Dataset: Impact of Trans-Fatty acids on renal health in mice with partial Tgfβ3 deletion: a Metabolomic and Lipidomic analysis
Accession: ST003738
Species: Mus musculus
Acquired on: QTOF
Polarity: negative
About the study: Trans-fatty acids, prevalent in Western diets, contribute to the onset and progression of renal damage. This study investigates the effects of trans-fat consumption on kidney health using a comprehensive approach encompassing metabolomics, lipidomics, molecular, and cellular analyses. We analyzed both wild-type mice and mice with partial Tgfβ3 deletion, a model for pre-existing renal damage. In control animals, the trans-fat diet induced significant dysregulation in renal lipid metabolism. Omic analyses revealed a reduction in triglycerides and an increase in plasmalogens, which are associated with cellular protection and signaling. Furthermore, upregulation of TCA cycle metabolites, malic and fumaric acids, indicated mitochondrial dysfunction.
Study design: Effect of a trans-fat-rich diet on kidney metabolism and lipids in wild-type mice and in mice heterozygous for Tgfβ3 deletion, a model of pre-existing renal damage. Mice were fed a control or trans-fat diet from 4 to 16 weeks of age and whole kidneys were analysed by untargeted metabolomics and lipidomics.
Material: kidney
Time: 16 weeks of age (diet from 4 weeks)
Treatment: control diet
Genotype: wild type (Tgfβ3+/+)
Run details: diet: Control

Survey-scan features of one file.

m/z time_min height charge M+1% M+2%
452.850 26.69 1.1e3 - - -
305.912 26.69 1.1e3 - - -
319.889 26.71 1.1e3 - - -
530.866 26.71 1.1e3 - - -
116.928 26.73 1.3e3 - - -
233.945 26.74 1.3e3 - - -
72.939 26.74 1.2e3 - - -
141.888 26.76 1.4e3 - - -
117.936 26.78 1.4e3 - - -
217.952 26.78 1.2e3 - - -
143.937 26.79 2.2e3 - - -
92.902 26.79 1.8e3 - - -
93.035 26.79 1.3e3 - - -
90.905 26.81 3.6e3 - - -
123.878 26.81 2.5e3 - - -
150.962 26.81 2.1e3 - - -
219.871 26.81 1.2e3 - - -
341.109 26.81 1.1e3 - - -
148.942 26.81 1.1e3 - - -
375.843 26.83 3.9e3 - - -
124.932 26.83 1.2e3 - - -
225.026 26.83 1.2e3 - - -
258.982 26.83 1.2e3 - - -
352.924 26.83 1.1e3 - - -
337.205 26.84 1.1e3 - - -
545.969 26.84 1.1e3 - - -
974.933 26.86 1.1e3 - - -
239.947 26.88 1.3e3 - - -
500.976 26.88 1.1e3 - - -
266.151 26.88 1.0e3 - - -
201.894 26.89 1.2e3 - - -
56.944 26.89 1.1e3 - - -
432.181 26.89 1.1e3 - - -
162.839 26.91 3.4e3 - - -
102.975 26.91 3.2e3 - - -
489.827 26.93 1.4e3 - - -
321.891 26.94 1.4e3 - - -
478.823 26.96 1.1e3 - - -
233.940 26.98 1.4e3 - - -
170.911 26.98 1.2e3 - - -
96.939 26.99 1.2e3 - - -
297.827 27.01 1.4e3 - - -
579.807 27.01 1.2e3 - - -
339.876 27.04 1.9e3 - - -
305.862 27.08 2.7e3 - - -
194.951 27.08 1.3e3 - - -
390.876 27.08 1.2e3 - - -
178.951 27.09 1.5e3 - - -
88.934 27.09 1.4e3 - - -
455.796 27.09 1.3e3 - - -
225.915 27.09 1.2e3 - - -
129.976 27.09 1.0e3 - - -
147.011 27.11 2.1e3 - - -
670.779 27.11 1.1e3 - - -
439.815 27.13 1.2e3 - - -
178.911 27.13 1.1e3 - - -
294.882 27.13 1.0e3 - - -
303.861 27.14 1.2e3 - - -
233.945 27.16 1.3e3 - - -
243.890 27.16 1.2e3 - - -
330.952 27.18 1.3e3 - - -
116.986 27.19 1.3e3 - - -
129.867 27.21 3.4e3 - - -
248.937 27.21 1.1e3 - - -
138.907 27.24 2.7e3 - - -
323.898 27.24 1.2e3 - - -
416.847 27.24 1.1e3 - - -
291.884 27.26 1.3e3 - - -
342.849 27.28 1.4e3 - - -
233.941 27.28 1.2e3 - - -
542.824 27.28 1.1e3 - - -
157.931 27.28 1.0e3 - - -
258.983 27.29 1.2e3 - - -
662.963 27.29 1.0e3 - - -
330.896 27.31 1.1e3 - - -
148.941 27.33 1.1e3 - - -
404.977 27.33 1.1e3 - - -
121.029 27.34 1.3e3 - - -
294.954 27.36 1.3e3 - - -
219.871 27.36 1.1e3 - - -
102.975 27.39 2.8e3 - - -
305.912 27.41 1.2e3 - - -
148.946 27.41 1.1e3 - - -
291.885 27.43 1.2e3 - - -
224.965 27.43 1.2e3 - - -
392.882 27.44 1.2e3 - - -
61.989 27.44 1.1e3 - - -
56.964 27.46 1.3e3 - - -
200.987 27.46 1.0e3 - - -
184.920 27.48 1.3e3 - - -
1047.936 27.49 1.4e3 - - -
323.896 27.49 1.1e3 - - -
236.928 27.51 1.4e3 - - -
254.936 27.53 3.4e3 - - -
166.922 27.53 1.2e3 - - -
129.976 27.53 1.1e3 - - -
404.852 27.54 1.8e3 - - -
260.864 27.54 1.1e3 - - -
312.172 27.54 1.1e3 - - -
295.989 27.56 1.5e3 - - -
376.949 27.56 1.2e3 - - -
412.999 27.59 1.3e3 - - -
439.815 27.59 1.1e3 - - -
354.857 27.59 1.0e3 - - -
352.924 27.61 1.1e3 - - -
494.870 27.64 1.1e3 - - -
470.843 27.64 1.1e3 - - -
188.936 27.66 2.7e3 - - -
84.939 27.66 1.2e3 - - -
384.935 27.66 1.1e3 - - -
604.797 27.66 1.1e3 - - -
367.901 27.69 1.3e3 - - -
291.883 27.69 1.3e3 - - -
219.871 27.71 1.1e3 - - -
102.975 27.73 2.8e3 - - -
466.826 27.74 1.7e3 - - -
344.979 27.74 1.5e3 - - -
321.893 27.74 1.4e3 - - -
157.931 27.76 1.2e3 - - -
412.893 27.76 1.1e3 - - -
372.899 27.76 1.1e3 - - -
290.932 27.76 1.1e3 - - -
262.911 27.76 1.1e3 - - -
686.760 27.76 1.1e3 - - -
154.991 27.79 1.2e3 - - -
342.851 27.79 1.1e3 - - -
255.939 27.79 1.1e3 - - -
248.937 27.79 1.1e3 - - -
170.988 27.81 1.1e3 - - -
151.894 27.86 1.4e3 - - -
319.890 27.86 1.1e3 - - -
1028.123 27.86 1.0e3 - - -
70.999 27.88 1.3e3 - - -
392.885 27.89 1.3e3 - - -
378.080 27.91 1.3e3 - - -
312.172 27.91 1.1e3 - - -
484.823 27.93 1.2e3 - - -
351.906 27.94 1.2e3 - - -
439.819 27.96 1.0e3 - - -
582.010 27.98 1.1e3 - - -
674.956 27.98 1.1e3 - - -
56.944 28.01 1.3e3 - - -
89.918 28.03 1.2e3 - - -
116.928 28.03 1.1e3 - - -
208.983 28.04 1.2e3 - - -
121.029 28.04 1.1e3 - - -
188.946 28.06 2.0e3 - - -
556.812 28.06 1.2e3 - - -
246.936 28.06 1.1e3 - - -
686.760 28.06 1.1e3 - - -
838.942 28.08 1.5e3 - - -
276.898 28.08 1.5e3 - - -
116.986 28.08 1.4e3 - - -
466.822 28.08 1.2e3 - - -
323.898 28.11 1.1e3 - - -
311.961 28.14 1.1e3 - - -
219.966 28.16 2.3e3 - - -
608.037 28.16 1.1e3 - - -
148.945 28.16 1.1e3 - - -
260.865 28.18 1.1e3 - - -
494.870 28.19 1.3e3 - - -
393.172 28.19 1.1e3 - - -
141.888 28.19 1.1e3 - - -
291.886 28.21 1.1e3 - - -
200.987 28.23 1.0e3 - - -
184.921 28.23 1.0e3 - - -
467.915 28.26 1.1e3 - - -
203.890 28.28 1.5e3 - - -
119.932 28.29 1.1e3 - - -
321.893 28.33 1.3e3 - - -
93.035 28.33 1.3e3 - - -
151.893 28.33 1.0e3 - - -
468.831 28.34 1.8e3 - - -
952.106 28.34 1.3e3 - - -
201.893 28.34 1.1e3 - - -
166.922 28.34 1.1e3 - - -
365.889 28.38 1.3e3 - - -
312.173 28.39 1.1e3 - - -
154.991 28.39 1.1e3 - - -
291.884 28.41 1.5e3 - - -
800.116 28.41 1.0e3 - - -
305.913 28.43 1.3e3 - - -
444.010 28.43 1.2e3 - - -
740.080 28.48 1.8e3 - - -
726.098 28.48 1.1e3 - - -
412.999 28.49 1.1e3 - - -
598.007 28.49 1.1e3 - - -
612.966 28.49 1.0e3 - - -
207.920 28.51 2.1e3 - - -
262.912 28.51 1.1e3 - - -
652.080 28.51 1.1e3 - - -
484.822 28.51 1.1e3 - - -
102.975 28.53 3.0e3 - - -
962.135 28.53 1.3e3 - - -
552.794 28.53 1.2e3 - - -
329.958 28.53 1.2e3 - - -
213.916 28.54 2.1e3 - - -
219.951 28.54 1.9e3 - - -
294.954 28.54 1.1e3 - - -
144.869 28.59 1.6e3 - - -
